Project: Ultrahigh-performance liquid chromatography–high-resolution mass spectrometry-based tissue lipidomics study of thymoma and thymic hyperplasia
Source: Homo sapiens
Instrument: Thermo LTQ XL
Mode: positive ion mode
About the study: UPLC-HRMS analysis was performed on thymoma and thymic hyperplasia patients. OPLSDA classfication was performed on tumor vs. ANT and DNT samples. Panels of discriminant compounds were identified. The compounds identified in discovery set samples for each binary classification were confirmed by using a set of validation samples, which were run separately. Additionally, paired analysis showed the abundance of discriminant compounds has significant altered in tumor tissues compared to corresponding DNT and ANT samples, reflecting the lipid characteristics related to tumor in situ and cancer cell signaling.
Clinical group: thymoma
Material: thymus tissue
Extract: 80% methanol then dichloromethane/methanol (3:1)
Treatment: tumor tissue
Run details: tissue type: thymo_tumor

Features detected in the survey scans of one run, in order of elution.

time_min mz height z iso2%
16.17 944.768 1.1e5 1 -
16.19 184.169 1.4e4 - -
16.21 778.690 7.2e4 1 5
16.21 972.799 6.2e4 1 -
16.21 847.820 2.2e4 1 21
16.22 132.101 9.8e4 1 -
16.22 324.216 7.1e4 1 -
16.22 802.761 2.4e4 1 21
16.22 996.798 1.4e4 - -
16.22 1045.826 1.3e4 1 23
16.22 830.721 1.3e4 1 -
16.24 806.721 8.0e4 1 9
16.24 833.740 2.1e4 1 -
16.26 804.705 4.2e4 1 -
16.28 856.736 1.4e4 1 -
16.29 740.675 7.2e4 1 9
16.29 105.424 1.4e4 - -
16.31 102.309 2.2e4 - -
16.33 998.813 2.1e4 1 -
16.33 980.800 1.3e4 1 20
16.34 944.767 9.9e4 1 -
16.34 970.783 4.6e4 1 -
16.36 1006.815 1.4e4 1 -
16.41 1069.346 6.4e4 1 46
16.42 102.869 1.0e5 - -
16.42 1068.346 5.8e4 - -
16.42 785.784 5.1e4 1 16
16.42 901.722 3.9e4 1 -
16.42 102.980 2.6e4 - -
16.42 952.829 2.2e4 1 -
16.42 830.842 2.1e4 1 15
16.42 875.707 2.0e4 1 -
16.42 1096.376 1.8e4 1 92
16.42 196.839 1.7e4 - -
16.44 897.741 2.5e4 1 23
16.44 917.696 1.9e4 1 -
16.46 812.801 1.3e4 - -
16.47 102.309 6.0e4 - -
16.47 754.690 4.0e4 1 -
16.47 102.421 3.4e4 - -
16.47 196.836 1.5e4 - -
16.49 972.799 9.4e4 1 -
16.49 105.200 3.3e4 - -
16.50 811.800 2.8e4 - -
16.50 105.311 1.8e4 - -
16.52 1000.829 3.8e4 1 -
16.52 804.779 3.3e4 1 -
16.52 849.836 2.1e4 1 -
16.54 886.785 9.3e4 1 19
16.54 105.424 3.0e4 - -
16.55 884.769 1.0e5 1 -
16.55 714.616 5.4e4 1 10
16.55 912.799 4.3e4 1 -
16.55 105.535 1.4e4 - -
16.57 832.738 1.2e5 1 -
16.58 102.533 1.3e5 - -
16.58 102.645 8.4e4 - -
16.58 105.648 6.1e4 - -
16.58 105.759 3.7e4 - -
16.58 927.737 1.7e4 1 21
16.62 196.832 1.4e4 - -
16.63 1142.364 2.0e4 1 107
16.65 768.706 1.1e5 1 -
16.65 846.723 2.8e4 - -
16.65 851.708 2.2e4 1 -
16.68 898.733 3.4e4 - -
16.68 823.741 2.1e4 - -
16.70 873.748 8.1e4 1 -
16.70 899.762 7.5e4 - -
16.70 196.835 3.3e4 - -
16.70 901.775 2.5e4 - -
16.70 198.726 1.7e4 - -
16.70 899.658 1.3e4 - -
16.70 198.729 1.2e4 - -
16.71 218.195 2.7e4 2 -
16.71 899.859 2.6e4 1 -
16.71 224.699 2.2e4 2 -
16.71 794.883 1.6e4 - -
16.71 898.994 1.4e4 - -
16.71 224.950 1.4e4 - -
16.73 103.093 1.1e5 - -
16.73 196.837 3.6e4 - -
16.73 873.696 3.4e4 - -
16.73 283.741 3.0e4 - -
16.73 198.722 2.6e4 - -
16.73 100.313 2.5e4 - -
16.73 893.697 2.2e4 1 -
16.73 919.711 2.0e4 1 -
16.73 848.789 1.9e4 - -
16.73 881.756 1.6e4 - -
16.73 429.147 1.5e4 - -
16.73 218.446 1.5e4 - -
16.74 872.736 9.0e4 1 25
16.74 877.722 6.0e4 1 22
16.74 872.827 3.9e4 1 49
16.74 872.703 3.3e4 1 -
16.74 898.845 3.2e4 1 105
16.74 910.781 2.8e4 1 -
16.74 898.718 2.5e4 1 74
16.74 899.701 2.1e4 1 -
16.74 901.832 1.8e4 - -
16.74 787.798 1.2e4 - -
16.75 903.736 4.5e4 1 -
16.75 102.645 4.4e4 - -
16.75 690.616 2.1e4 1 -
16.77 103.111 1.3e5 - -
16.77 813.815 5.1e4 1 21
16.77 104.106 2.3e4 - -
16.79 858.874 1.4e4 1 -
16.80 105.424 3.9e4 - -
16.80 105.535 2.0e4 - -
16.82 810.753 5.8e4 1 15
16.83 782.722 1.2e5 1 12
16.83 324.216 5.2e4 - -
16.83 1002.844 3.5e4 1 -
16.85 914.816 1.3e5 1 12
16.85 1005.863 1.5e4 - -
16.86 105.648 5.4e4 - -
16.86 105.759 3.1e4 - -
16.86 716.632 2.4e4 1 -
16.86 940.829 1.4e4 1 40
16.88 105.872 6.9e4 - -
16.88 436.341 4.5e4 - -
16.88 105.983 3.9e4 - -
16.88 929.752 2.2e4 1 26
16.88 898.751 2.2e4 - -
16.89 102.869 1.3e5 - -
16.89 913.803 2.6e4 - -
16.89 936.796 1.2e4 - -
16.91 925.776 1.8e4 - -
16.91 906.784 1.7e4 1 -
16.91 694.647 1.4e4 - -
16.93 666.616 3.8e4 1 -
16.93 880.773 3.1e4 1 -
16.93 836.751 1.2e4 - -
16.96 198.724 2.6e4 - -
16.96 853.724 2.0e4 - -
16.96 692.631 1.8e4 1 -
16.96 848.845 1.3e4 - -
16.97 880.741 3.7e4 1 -
16.97 273.493 2.9e4 - -
16.97 895.712 2.2e4 - -
16.97 874.582 2.1e4 3 -
16.99 875.875 3.2e4 1 -
16.99 904.843 3.1e4 - -
16.99 876.717 2.0e4 - -
16.99 904.798 2.0e4 - -
16.99 875.919 1.7e4 - -
16.99 225.453 1.5e4 - -
17.00 905.752 4.9e4 1 28
17.00 218.699 3.9e4 2 -
17.00 283.741 3.7e4 - -
17.00 875.856 3.4e4 1 -
17.00 225.203 2.7e4 2 -
17.00 198.717 2.6e4 - -
17.00 218.950 2.1e4 - -
17.00 901.718 2.0e4 1 -
17.00 854.728 1.4e4 - -
17.02 900.847 1.1e5 1 40
17.02 103.316 9.0e4 - -
17.02 875.760 8.9e4 - -
17.02 879.737 6.6e4 - -
17.02 848.813 5.5e4 1 23
17.02 848.726 4.4e4 1 -
17.02 196.834 4.1e4 - -
17.02 913.800 2.4e4 - -
17.02 848.829 2.1e4 - -
17.02 921.727 2.1e4 1 -
17.02 903.786 2.0e4 - -
17.02 896.714 1.9e4 - -
17.02 794.883 1.9e4 - -
17.02 900.687 1.8e4 1 -
17.02 900.978 1.5e4 - -
17.02 874.542 1.2e4 - -
17.03 198.722 2.8e4 - -
17.03 900.881 2.7e4 - -
17.03 874.912 2.2e4 - -
17.03 100.537 2.1e4 - -
17.03 900.931 1.4e4 - -
17.03 429.131 1.4e4 - -
17.05 102.091 8.0e4 - -
17.05 198.719 2.2e4 - -
17.05 957.862 1.7e4 1 -
17.06 912.797 3.8e4 - -
17.06 718.647 2.6e4 1 -
17.06 926.852 1.5e4 - -
17.08 502.291 1.7e4 - -
17.08 938.813 1.3e4 - -
17.09 744.663 3.0e4 1 -
17.09 1004.861 2.8e4 1 -
17.12 914.815 6.6e4 1 -
17.14 324.216 6.9e4 1 -
17.14 105.872 6.9e4 - -
17.14 105.983 4.4e4 - -
17.14 942.845 2.5e4 1 24
17.15 108.986 1.7e4 - -
17.17 106.096 8.4e4 - -
17.17 106.207 4.4e4 - -
17.17 1006.876 2.6e4 1 20
17.17 931.768 1.8e4 1 -
17.19 908.803 4.0e4 1 -
17.20 526.291 1.1e5 1 -
17.20 882.789 9.9e4 1 14
17.20 748.525 1.7e4 1 -
17.20 927.863 1.3e4 - -
17.22 856.774 2.3e4 1 -
17.23 1152.925 3.7e4 1 31
17.23 544.338 2.2e4 1 -
17.23 876.682 1.4e4 1 -
17.23 902.928 1.3e4 - -
17.25 100.761 1.4e4 - -
17.25 877.880 1.4e4 - -
17.26 103.540 7.3e4 - -
17.26 907.768 4.0e4 1 23
17.26 196.835 2.9e4 - -
17.26 877.857 2.8e4 1 -
17.26 877.871 2.8e4 - -
17.26 879.836 2.5e4 - -
17.26 219.203 2.4e4 2 -
17.26 897.728 2.0e4 1 -
17.26 903.762 1.9e4 1 -
17.26 225.707 1.9e4 2 -
17.26 198.715 1.5e4 - -
17.26 794.869 1.4e4 - -
17.26 219.454 1.4e4 - -
17.28 103.205 1.1e5 - -
17.28 283.741 2.7e4 - -
17.28 934.817 1.5e4 1 -
17.28 959.875 1.5e4 - -
17.28 198.723 1.4e4 - -
17.28 429.124 1.2e4 - -
17.29 881.754 6.9e4 1 23
17.29 855.738 2.2e4 1 -
17.29 876.937 1.6e4 1 -
17.29 923.742 1.4e4 1 -
17.31 528.306 4.4e4 1 -
17.31 196.834 3.1e4 - -
17.31 858.789 2.5e4 1 -
17.31 904.786 2.3e4 - -
17.31 198.719 1.7e4 - -
17.31 827.777 1.4e4 - -
17.31 832.773 1.3e4 1 -
17.31 928.788 1.2e4 1 109
17.32 750.541 9.7e4 1 9
17.32 103.317 8.8e4 - -
17.32 940.829 1.5e4 - -
17.34 884.804 2.1e4 1 -
17.35 118.086 1.1e5 - -
17.35 106.319 2.6e4 - -
17.37 746.679 4.2e4 1 -
17.37 860.805 1.8e4 1 -
17.39 106.096 2.6e4 - -
17.39 106.207 1.2e4 - -
17.40 982.877 1.2e5 1 -
17.40 174.160 1.2e5 - -
17.40 838.785 1.1e5 1 13
17.40 916.830 7.6e4 1 -
17.40 944.860 2.6e4 1 24
17.40 478.291 1.3e4 - -
17.42 1008.892 1.6e4 1 -
17.44 936.833 1.5e4 1 -
17.45 857.754 1.3e4 1 23
17.49 910.819 8.2e4 1 18
17.49 526.291 4.6e4 1 -
17.49 938.849 2.3e4 1 -
17.49 776.555 1.4e4 1 -
17.50 100.650 1.0e5 - -
17.50 530.322 5.6e4 1 -
17.50 884.805 3.9e4 1 12
17.50 103.541 2.6e4 3 -
17.53 103.653 9.2e4 - -
17.53 103.764 5.3e4 - -
17.53 909.784 2.5e4 1 23
17.53 905.868 1.8e4 1 -
17.55 100.762 8.5e4 - -
17.55 960.883 3.3e4 1 -
17.55 883.770 2.0e4 1 -
17.55 196.838 1.2e4 - -
17.57 984.891 3.5e4 1 -
17.60 959.880 1.3e5 - -
17.60 480.306 2.1e4 1 -
17.62 702.540 1.4e4 1 -
17.63 862.819 1.8e4 1 -
17.67 892.830 5.5e4 1 -
17.67 918.845 3.3e4 1 -
17.67 920.861 3.1e4 1 20
17.67 946.876 2.2e4 1 -
17.70 100.986 2.8e4 - -
17.70 101.098 1.5e4 - -
17.72 174.160 1.1e5 - -
17.72 118.086 9.7e4 - -
17.75 912.834 1.5e4 1 -
17.77 986.907 3.0e4 1 24
17.77 103.653 1.3e4 - -
17.81 100.762 3.1e4 - -
17.81 103.877 2.3e4 - -
17.81 100.874 1.7e4 - -
17.81 103.988 1.2e4 - -
17.86 504.512 5.1e4 1 -
17.86 530.527 1.7e4 1 -
17.86 935.919 1.2e4 - -
17.91 921.863 1.4e4 - -
17.93 132.101 9.2e4 - -
